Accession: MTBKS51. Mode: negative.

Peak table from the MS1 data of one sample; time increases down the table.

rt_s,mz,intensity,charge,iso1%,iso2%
52,636.707,3.1e1,-,-,-
52,102.053,3.5e1,-,-,-
52,153.995,3.0e1,-,-,-
53,486.744,4.2e1,-,-,-
53,603.999,2.7e1,-,-,-
53,176.933,4.7e1,-,-,-
53,354.069,4.7e1,-,-,-
53,700.715,3.4e1,-,-,-
53,836.631,1.9e1,-,-,-
54,617.934,1.8e1,-,-,-
54,370.828,3.3e1,-,-,-
54,564.777,2.7e1,-,-,-
54,572.988,1.7e1,-,-,-
55,243.063,3.0e1,-,-,-
55,428.843,2.8e1,-,-,-
57,166.972,4.5e1,-,-,-
57,1391.068,4.9e1,-,-,-
57,997.993,3.9e1,-,-,-
58,945.111,4.9e1,-,-,-
58,586.919,3.9e1,-,-,-
58,1050.963,3.6e1,-,-,-
58,1052.005,5.7e1,-,-,-
58,511.965,4.1e1,-,-,-
59,558.937,2.3e1,-,-,-
59,555.983,2.4e1,-,-,-
59,116.927,2.1e1,-,-,-
60,846.842,4.8e1,-,-,-
60,708.107,3.4e1,-,-,-
60,234.881,2.4e1,-,-,-
61,745.844,3.7e1,-,-,-
61,559.936,2.7e1,-,-,-
61,383.776,2.4e1,-,-,-
61,368.817,4.9e1,-,-,-
61,700.968,3.8e1,-,-,-
62,350.805,1.5e1,-,-,-
62,286.810,1.9e1,-,-,-
63,491.985,5.1e1,-,-,-
63,248.850,2.4e1,-,-,-
63,716.924,1.4e1,-,-,-
63,481.750,1.1e1,-,-,-
63,149.040,9.9e0,-,-,-
63,492.995,2.1e1,-,-,-
64,134.018,1.2e1,-,-,-
64,617.945,2.4e1,-,-,-
64,322.859,1.8e1,-,-,-
64,215.066,1.1e1,-,-,-
65,167.018,2.5e1,-,-,-
65,700.980,2.0e1,-,-,-
65,477.030,1.4e1,-,-,-
65,112.988,1.4e1,-,-,-
65,163.059,1.1e1,-,-,-
65,239.911,7.1e0,-,-,-
65,142.996,3.1e1,-,-,-
65,168.887,1.2e1,-,-,-
65,101.026,1.1e1,-,-,-
66,431.885,8.1e0,-,-,-
66,142.997,3.9e1,-,-,-
66,195.914,1.1e1,-,-,-
66,373.042,1.1e1,-,-,-
66,602.115,8.4e0,-,-,-
66,311.949,8.1e0,-,-,-
67,618.967,1.7e1,-,-,-
67,145.061,1.5e1,-,-,-
67,284.895,1.1e1,-,-,-
67,722.854,2.0e1,-,-,-
68,323.892,1.8e1,-,-,-
68,143.046,8.9e0,-,-,-
68,134.013,7.1e0,-,-,-
69,601.134,3.9e1,-,-,-
70,503.152,4.9e1,-,-,-
70,188.995,8.1e0,-,-,-
70,145.015,6.1e0,-,-,-
71,503.160,4.5e1,-,-,-
71,566.038,4.2e1,-,-,-
71,440.037,2.5e1,-,-,-
71,112.981,1.0e1,-,-,-
72,128.028,1.3e1,-,-,-
72,555.917,6.1e0,-,-,-
72,333.057,1.4e1,-,-,-
72,186.862,7.1e0,-,-,-
73,183.007,1.7e1,-,-,-
73,760.784,7.1e0,-,-,-
73,781.218,1.5e1,-,-,-
73,210.082,1.2e1,-,-,-
73,442.008,9.1e0,-,-,-
74,272.089,4.1e1,-,-,-
74,175.024,2.9e1,-,-,-
74,345.032,2.2e1,-,-,-
75,359.991,5.8e1,-,-,-
75,254.079,3.2e1,-,-,-
75,307.073,3.1e1,-,-,-
75,144.918,5.1e0,-,-,-
75,404.048,9.8e0,-,-,-
78,693.843,1.6e1,-,-,-
78,886.954,1.4e1,-,-,-
78,845.049,5.3e1,-,-,-
78,898.999,3.2e1,-,-,-
78,541.964,2.0e1,-,-,-
78,297.926,1.9e1,-,-,-
79,152.896,2.3e1,-,-,-
